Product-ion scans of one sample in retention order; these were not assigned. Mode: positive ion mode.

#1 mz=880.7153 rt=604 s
{"masses": [197.080, 550.488, 571.468, 572.473, 573.485, 574.489, 575.501, 576.505, 597.484, 598.489, 599.500, 600.503, 602.517, 836.720, 854.723, 863.684, 871.751, 880.716], "heights": [33, 4, 5, 10, 30, 57, 32, 67, 22, 51, 10, 24, 3, 5, 27, 21, 36, 100]}

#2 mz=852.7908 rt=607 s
{"masses": [521.454, 533.456, 535.467, 537.482, 547.469, 549.484, 551.501, 559.468, 561.481, 573.481, 575.502, 587.500, 815.703, 832.735, 838.629, 838.705, 838.770, 852.787], "heights": [7, 7, 13, 10, 6, 9, 10, 17, 12, 10, 19, 5, 4, 100, 7, 29, 28, 15]}

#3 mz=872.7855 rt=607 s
{"masses": [549.484, 550.488, 551.492, 572.473, 573.482, 574.488, 575.497, 576.503, 577.508, 578.518, 579.522, 598.488, 599.495, 600.503, 601.511, 832.733, 852.707, 855.731], "heights": [12, 28, 26, 10, 43, 29, 100, 42, 54, 13, 15, 36, 75, 14, 35, 23, 47, 90]}

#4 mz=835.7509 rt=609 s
{"masses": [59.063, 211.205, 237.220, 239.236, 263.237, 265.252, 313.274, 521.454, 523.469, 547.469, 549.485, 562.489, 564.505, 575.500, 576.503, 577.514, 603.532, 835.746], "heights": [2, 3, 2, 3, 2, 3, 3, 51, 64, 100, 67, 2, 2, 78, 2, 29, 8, 40]}

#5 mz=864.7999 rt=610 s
{"masses": [88.113, 537.486, 549.480, 551.500, 559.470, 561.485, 563.500, 573.484, 575.500, 577.515, 585.485, 587.501, 599.501, 601.516, 605.546, 841.723, 858.750, 864.792], "heights": [20, 3, 3, 5, 9, 17, 17, 9, 3, 16, 9, 5, 11, 11, 5, 9, 100, 92]}

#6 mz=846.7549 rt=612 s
{"masses": [237.220, 245.225, 263.235, 311.256, 313.272, 547.465, 549.481, 551.013, 551.502, 573.481, 575.496, 577.512, 601.512, 603.528, 811.711, 829.720, 844.037, 846.743], "heights": [5, 3, 11, 4, 6, 75, 100, 5, 15, 93, 92, 11, 71, 10, 9, 46, 9, 74]}

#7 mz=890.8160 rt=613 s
{"masses": [88.113, 563.499, 575.499, 577.514, 579.530, 585.482, 587.499, 589.514, 597.484, 599.498, 603.530, 611.499, 866.828, 867.736, 873.742, 884.763, 885.284, 890.807], "heights": [20, 3, 2, 6, 9, 3, 6, 6, 3, 4, 3, 1, 2, 5, 3, 48, 2, 100]}

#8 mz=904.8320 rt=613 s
{"masses": [88.112, 102.128, 577.515, 579.529, 603.532, 873.745, 884.762, 890.725, 890.808, 904.822], "heights": [5, 17, 6, 12, 4, 4, 12, 9, 100, 62]}

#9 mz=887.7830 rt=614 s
{"masses": [59.062, 851.703, 879.727, 887.775], "heights": [4, 17, 100, 40]}

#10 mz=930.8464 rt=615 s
{"masses": [102.128, 605.547, 879.728, 887.776, 916.826, 930.842], "heights": [23, 6, 3, 4, 100, 71]}

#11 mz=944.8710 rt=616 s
{"masses": [88.113, 89.116, 102.128, 116.143, 605.547, 916.822, 930.749, 930.840], "heights": [38, 7, 2, 2, 3, 54, 14, 100]}

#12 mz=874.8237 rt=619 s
{"masses": [551.496, 552.504, 553.508, 573.485, 574.489, 575.499, 576.505, 577.512, 578.520, 579.523, 599.501, 600.505, 601.513, 602.520, 603.529, 834.750, 839.736, 857.749], "heights": [5, 6, 5, 6, 17, 100, 44, 92, 22, 22, 9, 36, 96, 7, 24, 8, 6, 46]}

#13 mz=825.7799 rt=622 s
{"masses": [495.438, 523.470, 524.473, 525.476, 526.479, 549.484, 550.489, 551.495, 552.497, 553.508, 554.510, 578.520, 579.524, 580.526, 796.735], "heights": [3, 58, 16, 28, 18, 7, 33, 100, 61, 19, 15, 11, 26, 21, 38]}

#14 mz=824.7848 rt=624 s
{"masses": [239.236, 313.273, 521.453, 523.470, 524.473, 525.477, 549.485, 550.489, 551.495, 552.503, 553.507, 577.516, 578.519, 579.523, 822.748], "heights": [2, 2, 3, 43, 21, 20, 100, 48, 94, 16, 16, 37, 14, 22, 12]}

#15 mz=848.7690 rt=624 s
{"masses": [239.236, 263.236, 265.252, 313.272, 547.468, 549.481, 551.497, 573.661, 575.497, 576.507, 576.866, 577.066, 577.252, 577.512, 603.530, 831.737, 846.047, 848.759], "heights": [6, 7, 4, 8, 10, 96, 93, 4, 100, 9, 4, 9, 7, 59, 36, 16, 8, 64]}

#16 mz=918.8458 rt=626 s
{"masses": [88.114, 612.882, 613.889, 614.893, 615.895, 853.721, 892.822, 906.755, 906.834, 918.842], "heights": [16, 6, 100, 74, 3, 10, 6, 15, 5, 79]}

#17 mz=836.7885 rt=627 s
{"masses": [537.487, 549.486, 551.502, 563.503, 565.517, 577.518, 591.533], "heights": [61, 16, 15, 100, 10, 45, 6]}

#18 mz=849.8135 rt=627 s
{"masses": [313.273, 548.472, 549.485, 550.488, 551.500, 552.503, 563.501, 575.499, 576.502, 577.515, 578.518, 603.532, 604.536, 832.743, 836.765, 847.044], "heights": [3, 3, 44, 65, 33, 49, 3, 63, 100, 34, 51, 5, 14, 6, 4, 4]}

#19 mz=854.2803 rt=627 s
{"masses": [239.236, 313.273, 549.486, 550.489, 551.501, 552.504, 575.501, 576.505, 577.516, 578.519, 603.535, 604.534, 849.769], "heights": [2, 3, 31, 53, 20, 36, 48, 100, 22, 44, 4, 10, 12]}

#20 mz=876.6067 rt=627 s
{"masses": [263.236, 264.240, 265.250, 552.504, 575.500, 576.503, 577.508, 578.518, 579.522, 601.517, 602.519, 603.522, 604.535, 605.538, 841.751, 854.723, 859.762, 873.979], "heights": [3, 2, 2, 2, 36, 94, 100, 83, 75, 28, 93, 96, 9, 11, 5, 6, 29, 5]}

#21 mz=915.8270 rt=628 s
{"masses": [59.063, 576.505, 577.510, 578.520, 579.522, 589.515, 590.518, 592.535, 601.518, 602.520, 603.526, 610.870, 611.877, 612.884, 613.888, 614.891, 876.786, 889.797], "heights": [7, 3, 5, 3, 3, 3, 6, 3, 2, 7, 4, 18, 100, 85, 30, 3, 3, 43]}

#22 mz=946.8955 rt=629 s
{"masses": [88.113, 89.116, 102.128, 116.143, 610.870, 611.876, 612.882, 613.888, 614.896, 889.794, 915.329, 915.805, 916.334], "heights": [40, 7, 7, 5, 12, 67, 55, 18, 3, 4, 9, 38, 100]}

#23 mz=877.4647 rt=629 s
{"masses": [263.236, 265.252, 313.272, 551.499, 573.483, 575.499, 576.504, 577.514, 578.518, 579.523, 580.527, 601.515, 602.520, 603.526, 604.531, 605.540, 857.752, 860.766], "heights": [3, 3, 2, 4, 4, 68, 15, 100, 42, 23, 12, 68, 13, 41, 25, 3, 2, 5]}

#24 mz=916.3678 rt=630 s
{"masses": [610.870, 611.878, 612.884, 613.889, 614.891, 877.794, 879.737], "heights": [6, 74, 65, 23, 3, 5, 100]}

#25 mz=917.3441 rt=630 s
{"masses": [611.877, 612.883, 613.890, 614.891, 917.342], "heights": [11, 66, 32, 3, 100]}

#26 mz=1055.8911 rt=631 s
{"masses": [577.517, 603.533, 605.548, 627.531, 629.546, 649.514, 651.533, 653.547, 677.550, 757.608, 785.601, 933.786, 944.857, 950.812, 1055.896], "heights": [5, 12, 2, 3, 5, 2, 9, 3, 4, 2, 12, 8, 22, 100, 7]}

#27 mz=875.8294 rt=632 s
{"masses": [263.237, 313.273, 551.501, 552.505, 574.489, 575.499, 576.503, 577.514, 578.517, 580.534, 601.515, 602.518, 603.533, 604.533, 840.747, 858.758, 862.780, 872.977], "heights": [4, 4, 5, 9, 5, 67, 86, 65, 80, 4, 60, 100, 10, 16, 5, 29, 3, 6]}

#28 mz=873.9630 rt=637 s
{"masses": [551.499, 575.498, 577.516, 599.500, 601.515, 855.736], "heights": [13, 2, 27, 2, 2, 100]}

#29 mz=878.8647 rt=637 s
{"masses": [265.252, 266.255, 575.498, 576.503, 577.513, 578.517, 579.519, 580.532, 581.535, 603.529, 604.533, 605.535, 606.549, 607.552, 861.775, 875.983], "heights": [4, 2, 5, 8, 93, 100, 97, 7, 6, 47, 86, 89, 3, 3, 11, 5]}

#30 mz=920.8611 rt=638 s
{"masses": [88.114, 577.514, 578.516, 579.521, 603.528, 604.533, 605.537, 891.806, 908.770, 920.856], "heights": [28, 3, 6, 6, 2, 5, 4, 6, 66, 100]}

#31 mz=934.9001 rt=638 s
{"masses": [102.129, 578.517, 579.524, 891.799, 908.767, 920.856], "heights": [21, 3, 2, 2, 33, 100]}

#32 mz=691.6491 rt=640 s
{"masses": [147.117, 161.132, 369.352, 370.355, 666.615, 674.591], "heights": [2, 3, 91, 100, 3, 2]}

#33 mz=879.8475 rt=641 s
{"masses": [369.351, 370.355, 576.503, 577.513, 578.519, 579.524, 580.527, 581.538, 582.539, 603.532, 604.536, 605.540, 606.543, 607.553, 691.618, 862.778, 876.990], "heights": [8, 10, 4, 19, 58, 100, 77, 7, 5, 5, 28, 60, 54, 2, 6, 5, 3]}

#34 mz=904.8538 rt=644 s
{"masses": [575.500, 577.515, 578.519, 579.524, 601.516, 602.520, 603.530, 604.536, 605.540, 606.551, 607.555, 630.551, 631.558, 887.792, 901.921, 902.812], "heights": [3, 3, 2, 3, 8, 15, 54, 76, 100, 13, 16, 3, 7, 9, 3, 4]}

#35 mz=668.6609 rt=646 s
{"masses": [161.132, 369.350, 370.354, 371.358], "heights": [2, 45, 100, 70]}

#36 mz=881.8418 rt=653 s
{"masses": [551.499, 552.504, 577.514, 578.520, 579.524, 580.530, 581.539, 582.541, 605.547, 606.551, 607.555, 608.560, 864.796, 878.996], "heights": [10, 15, 10, 42, 90, 100, 72, 54, 7, 40, 98, 99, 4, 4]}

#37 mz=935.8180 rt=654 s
{"masses": [265.252, 575.500, 577.515, 603.531, 605.546, 607.561, 631.561, 635.583, 904.823], "heights": [3, 3, 7, 74, 100, 14, 12, 2, 7]}

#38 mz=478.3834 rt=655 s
{"masses": [88.113, 383.329, 383.365, 478.388], "heights": [100, 20, 12, 20]}

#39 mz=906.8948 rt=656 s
{"masses": [383.366, 577.516, 578.520, 579.523, 603.532, 604.536, 605.543, 606.552, 607.556, 608.567, 609.570, 632.567, 633.575, 889.808, 903.931], "heights": [5, 13, 4, 5, 12, 45, 82, 79, 100, 4, 4, 5, 17, 5, 3]}

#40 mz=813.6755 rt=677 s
{"masses": [184.073, 397.383, 413.264, 492.403, 758.567, 813.677], "heights": [35, 4, 11, 7, 100, 21]}

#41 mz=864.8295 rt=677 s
{"masses": [184.073, 413.264, 492.403, 563.537, 565.553, 577.518, 579.532, 591.568, 593.582, 758.564, 813.617, 813.677, 813.764, 847.812, 864.833], "heights": [18, 8, 6, 17, 47, 10, 4, 62, 3, 100, 21, 43, 3, 10, 48]}

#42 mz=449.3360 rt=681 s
{"masses": [59.063, 139.074, 165.090, 166.093, 193.117, 219.056, 227.145, 235.168, 237.064, 279.091, 289.290, 399.357, 403.344, 417.368, 427.350, 431.375, 445.365, 449.338], "heights": [20, 10, 11, 13, 6, 9, 6, 6, 9, 10, 6, 5, 7, 10, 6, 100, 59, 7]}

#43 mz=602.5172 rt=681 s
{"masses": [88.114, 139.074, 207.140, 279.095, 305.219, 373.236, 385.339, 403.354, 431.377, 445.363, 449.346, 478.385, 602.517], "heights": [12, 3, 2, 10, 3, 3, 4, 6, 51, 32, 3, 100, 8]}

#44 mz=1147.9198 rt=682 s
{"masses": [468.355, 601.515, 603.531, 631.466, 661.606, 663.626, 685.550, 687.622, 689.639, 701.543, 703.559, 960.888, 965.844, 969.877, 979.803, 986.905, 1076.830, 1147.915], "heights": [5, 4, 1, 5, 1, 1, 1, 5, 4, 6, 6, 6, 19, 1, 13, 19, 1, 100]}

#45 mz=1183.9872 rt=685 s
{"masses": [369.352, 429.372, 445.367, 503.416, 670.650, 1183.993], "heights": [26, 100, 28, 2, 3, 89]}

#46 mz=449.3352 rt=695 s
{"masses": [59.063, 149.022, 157.103, 167.031, 191.071, 209.079, 365.319, 383.328, 391.284, 436.338, 449.334], "heights": [55, 28, 4, 5, 4, 3, 3, 100, 18, 16, 4]}

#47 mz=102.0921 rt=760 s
{"masses": [57.072, 58.067, 60.047, 60.083, 74.098, 102.092], "heights": [2, 8, 100, 94, 4, 43]}

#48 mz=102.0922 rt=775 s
{"masses": [57.073, 58.067, 60.047, 60.083, 74.098, 102.092], "heights": [2, 9, 91, 100, 3, 41]}

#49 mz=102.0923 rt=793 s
{"masses": [57.073, 58.068, 60.047, 60.083, 74.098, 102.092], "heights": [2, 8, 85, 100, 4, 38]}

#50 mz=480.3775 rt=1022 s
{"masses": [88.113, 89.117, 90.122, 408.997, 414.274, 445.358, 463.379], "heights": [100, 38, 4, 4, 8, 3, 8]}

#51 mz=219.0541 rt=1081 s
{"masses": [56.969, 71.953, 98.974, 98.988, 116.985, 134.996, 135.083, 140.129, 158.012, 158.999, 177.005, 177.042, 177.065, 191.058, 194.927, 195.019, 195.052, 200.057], "heights": [33, 12, 55, 26, 53, 49, 7, 5, 7, 6, 41, 76, 31, 11, 6, 56, 100, 10]}

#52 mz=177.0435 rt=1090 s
{"masses": [56.965, 56.970, 71.953, 98.975, 98.987, 116.986, 118.085, 134.996, 140.124, 153.009, 158.010, 159.083, 159.110, 159.119, 161.110, 177.043], "heights": [12, 28, 10, 27, 7, 29, 25, 22, 12, 4, 8, 18, 12, 10, 17, 100]}

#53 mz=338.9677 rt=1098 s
{"masses": [177.007, 177.043, 195.016, 208.964, 219.018, 219.054, 237.027, 237.063, 250.966, 256.163, 260.044, 274.971, 279.073, 279.109, 292.986, 293.015, 335.030, 338.966], "heights": [48, 7, 100, 7, 11, 11, 46, 57, 10, 8, 7, 23, 41, 34, 73, 13, 36, 58]}

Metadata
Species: Homo sapiens
Material: plasma
Dataset: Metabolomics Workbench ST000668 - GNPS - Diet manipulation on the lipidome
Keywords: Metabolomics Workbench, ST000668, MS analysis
